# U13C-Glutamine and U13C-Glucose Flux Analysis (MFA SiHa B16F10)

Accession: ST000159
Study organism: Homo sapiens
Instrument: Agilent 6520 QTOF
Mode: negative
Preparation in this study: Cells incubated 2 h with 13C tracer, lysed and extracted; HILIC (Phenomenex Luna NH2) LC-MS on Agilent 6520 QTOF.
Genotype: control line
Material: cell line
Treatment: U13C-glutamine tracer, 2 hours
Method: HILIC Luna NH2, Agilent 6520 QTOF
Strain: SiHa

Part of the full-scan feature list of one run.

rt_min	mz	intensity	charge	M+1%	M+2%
9.79	161.996	1.6e3	-	-	-
9.79	129.020	1.3e3	-	-	-
9.80	332.065	1.5e3	-	-	-
9.80	523.285	1.2e3	-	-	-
9.82	292.136	1.0e3	-	-	-
9.84	377.174	1.0e3	-	-	-
9.85	558.362	1.7e3	-	-	-
9.85	758.419	1.3e3	-	-	-
9.85	479.183	1.1e3	-	-	-
9.85	520.209	1.0e3	-	-	-
9.87	522.281	3.3e3	-	-	-
9.87	331.127	3.1e3	-	-	-
9.87	130.086	2.3e3	-	-	-
9.87	104.035	1.7e3	-	-	-
9.87	399.057	1.2e3	-	-	-
9.87	330.130	1.2e3	-	-	-
9.89	804.608	2.2e3	1	56	-
9.89	451.177	1.4e3	-	-	-
9.89	180.065	1.2e3	-	-	-
9.89	257.077	1.2e3	-	-	-
9.89	232.079	1.0e3	-	-	-
9.90	465.170	2.5e3	1	37	-
9.90	161.993	2.1e3	-	-	-
9.90	440.161	1.5e3	-	-	-
9.92	277.101	2.1e3	-	-	-
9.92	225.090	2.1e3	-	-	-
9.92	332.061	1.4e3	-	-	-
9.94	548.176	2.4e3	-	-	-
9.94	324.076	2.3e3	-	-	-
9.94	278.063	1.9e3	-	-	-
9.94	453.179	1.6e3	-	-	-
9.94	292.043	1.4e3	-	-	-
9.94	609.141	1.4e3	1	41	-
9.94	231.060	1.4e3	-	-	-
9.94	516.153	1.1e3	-	-	-
9.95	131.046	2.6e3	-	-	-
9.95	406.155	1.7e3	-	-	-
9.95	292.037	1.3e3	-	-	-
9.95	227.096	1.1e3	-	-	-
9.97	391.171	1.3e3	-	-	-
9.97	459.196	1.2e3	-	-	-
9.99	144.029	1.3e3	-	-	-
9.99	126.017	1.2e3	-	-	-
9.99	211.073	1.1e3	-	-	-
9.99	399.062	1.0e3	-	-	-
10.00	255.232	3.5e3	1	26	-
10.00	212.022	2.5e3	-	-	-
10.00	405.157	2.3e3	-	-	-
10.00	345.121	2.0e3	1	38	-
10.00	536.208	1.1e3	-	-	-
10.00	435.191	1.0e3	-	-	-
10.02	300.104	1.3e3	-	-	-
10.04	331.124	1.9e3	-	-	-
10.04	395.154	1.5e3	-	-	-
10.04	813.476	1.1e3	-	-	-
10.04	768.553	1.1e3	-	-	-
10.05	135.057	1.1e3	-	-	-
10.07	240.085	1.4e3	-	-	-
10.09	373.169	1.8e3	-	-	-
10.09	812.970	1.3e3	-	-	-
10.09	179.055	1.2e3	-	-	-
10.09	327.129	1.1e3	-	-	-
10.10	352.162	2.1e3	-	-	-
10.10	172.061	1.5e3	-	-	-
10.12	281.096	2.1e3	-	-	-
10.12	174.956	1.6e3	-	-	-
10.14	392.071	1.4e3	-	-	-
10.15	164.039	1.9e3	-	-	-
10.15	373.116	1.7e3	-	-	-
10.15	347.141	1.7e3	-	-	-
10.15	171.138	1.1e3	-	-	-
10.17	211.075	1.4e3	-	-	-
10.17	406.157	1.2e3	-	-	-
10.17	144.065	1.2e3	-	-	-
10.20	818.589	1.1e3	-	-	-
10.20	392.290	1.1e3	-	-	-
10.22	309.112	1.9e3	-	-	-
10.22	155.947	1.0e3	-	-	-
10.22	217.084	1.0e3	-	-	-
10.24	345.107	1.7e3	-	-	-
10.25	134.048	1.5e3	-	-	-
10.27	215.042	2.5e3	-	-	-
10.27	227.201	1.8e3	-	-	-
10.30	365.156	1.6e3	-	-	-
10.32	192.017	1.2e3	-	-	-
10.32	331.268	1.1e3	-	-	-
10.32	336.896	1.1e3	-	-	-
10.32	818.585	1.1e3	-	-	-
10.34	331.111	1.8e3	-	-	-
10.35	265.147	1.9e3	-	-	-
10.35	318.145	1.1e3	-	-	-
10.35	391.102	1.1e3	-	-	-
10.37	116.035	3.7e3	-	-	-
10.37	215.045	2.6e3	-	-	-
10.37	345.097	1.6e3	-	-	-
10.37	168.077	1.1e3	-	-	-
10.39	74.026	3.5e3	-	-	-
10.39	116.071	2.1e3	-	-	-
10.39	816.576	1.4e3	-	-	-
10.40	192.069	1.3e3	-	-	-
10.42	192.021	1.6e3	-	-	-
10.42	177.042	1.5e3	-	-	-
10.42	442.137	1.1e3	-	-	-
10.42	156.949	9.9e2	-	-	-
10.44	173.053	1.4e3	-	-	-
10.44	132.067	1.4e3	-	-	-
10.44	122.072	1.1e3	-	-	-
10.45	280.134	2.8e3	2	25	-
10.47	174.059	1.2e3	-	-	-
10.49	272.116	2.5e3	2	36	-
10.49	140.013	1.3e3	-	-	-
10.49	289.061	1.3e3	-	-	-
10.50	271.098	3.3e3	-	-	-
10.50	227.201	1.7e3	-	-	-
10.52	192.073	1.4e3	-	-	-
10.52	173.057	1.3e3	-	-	-
10.52	288.067	1.1e3	-	-	-
10.52	248.045	1.0e3	-	-	-
10.55	249.036	3.2e3	-	-	-
10.55	193.054	2.3e3	-	-	-
10.55	842.591	1.6e3	1	51	-
10.55	347.091	1.0e3	-	-	-
10.57	222.101	2.6e3	-	-	-
10.57	215.038	2.0e3	-	-	-
10.59	292.893	1.1e3	-	-	-
10.60	203.069	1.9e3	-	-	-
10.62	203.067	1.8e3	-	-	-
10.62	173.053	1.6e3	-	-	-
10.64	285.099	2.8e3	1	27	-
10.64	187.072	2.3e3	-	-	-
10.64	211.068	1.2e3	-	-	-
10.65	174.064	1.6e3	-	-	-
10.67	208.070	1.8e3	-	-	-
10.67	345.090	1.7e3	-	-	-
10.67	329.095	1.1e3	-	-	-
10.69	239.004	1.8e3	-	-	-
10.69	383.115	1.3e3	-	-	-
10.69	449.292	1.1e3	-	-	-
10.70	208.934	3.1e3	-	-	-
10.72	177.043	1.4e3	-	-	-
10.72	347.096	1.2e3	-	-	-
10.74	265.146	2.1e3	-	-	-
10.74	196.072	1.9e3	-	-	-
10.74	292.890	1.5e3	-	-	-
10.75	233.050	1.4e3	-	-	-
10.75	334.993	1.2e3	-	-	-
10.75	449.289	1.1e3	-	-	-
10.77	210.927	1.9e3	-	-	-
10.79	239.002	2.2e3	-	-	-
10.79	274.053	1.7e3	-	-	-
10.80	253.021	1.1e3	-	-	-
10.82	155.946	1.6e3	-	-	-
10.82	174.059	1.5e3	-	-	-
10.84	173.957	2.9e3	-	-	-
10.85	157.122	1.6e3	-	-	-
10.85	286.912	1.5e3	-	-	-
10.87	174.956	2.3e3	-	-	-
10.89	285.045	1.0e3	-	-	-
10.90	325.026	1.7e3	-	-	-
10.92	285.099	2.9e3	-	-	-
10.92	249.039	2.0e3	-	-	-
10.92	192.069	1.3e3	-	-	-
10.92	233.923	1.0e3	-	-	-
10.94	136.937	3.4e3	-	-	-
10.94	331.105	1.1e3	-	-	-
10.95	98.952	1.7e3	-	-	-
10.95	665.214	1.7e3	-	-	-
10.97	233.045	1.7e3	-	-	-
10.99	289.061	1.9e3	-	-	-
11.00	138.943	1.4e3	-	-	-
11.00	331.266	1.4e3	-	-	-
11.02	292.894	1.7e3	-	-	-
11.02	165.040	1.2e3	-	-	-
11.04	156.952	2.4e3	-	-	-
11.05	314.925	1.4e3	-	-	-
11.07	177.040	2.3e3	-	-	-
11.12	254.906	1.8e3	-	-	-
11.14	228.931	1.9e3	-	-	-
11.14	122.967	1.8e3	-	-	-
11.14	134.973	1.4e3	-	-	-
11.14	400.869	1.1e3	-	-	-
11.15	164.973	1.5e3	-	-	-
11.17	352.859	1.1e3	-	-	-
11.20	336.902	1.8e3	-	-	-
11.22	418.906	1.1e3	-	-	-
11.24	294.902	2.4e3	-	-	-
11.24	257.047	2.2e3	-	-	-
11.27	358.888	1.8e3	-	-	-
11.29	334.894	1.4e3	-	-	-
11.29	406.162	1.0e3	-	-	-
11.30	380.921	1.1e3	-	-	-
11.34	304.936	1.5e3	-	-	-
11.34	192.068	1.1e3	-	-	-
11.34	238.960	1.0e3	-	-	-
11.35	247.036	3.3e3	-	-	-
11.35	292.893	1.0e3	-	-	-
11.37	276.942	3.6e3	-	-	-
11.37	289.065	1.6e3	-	-	-
11.37	705.986	1.5e3	-	-	-
11.39	522.926	1.4e3	-	-	-
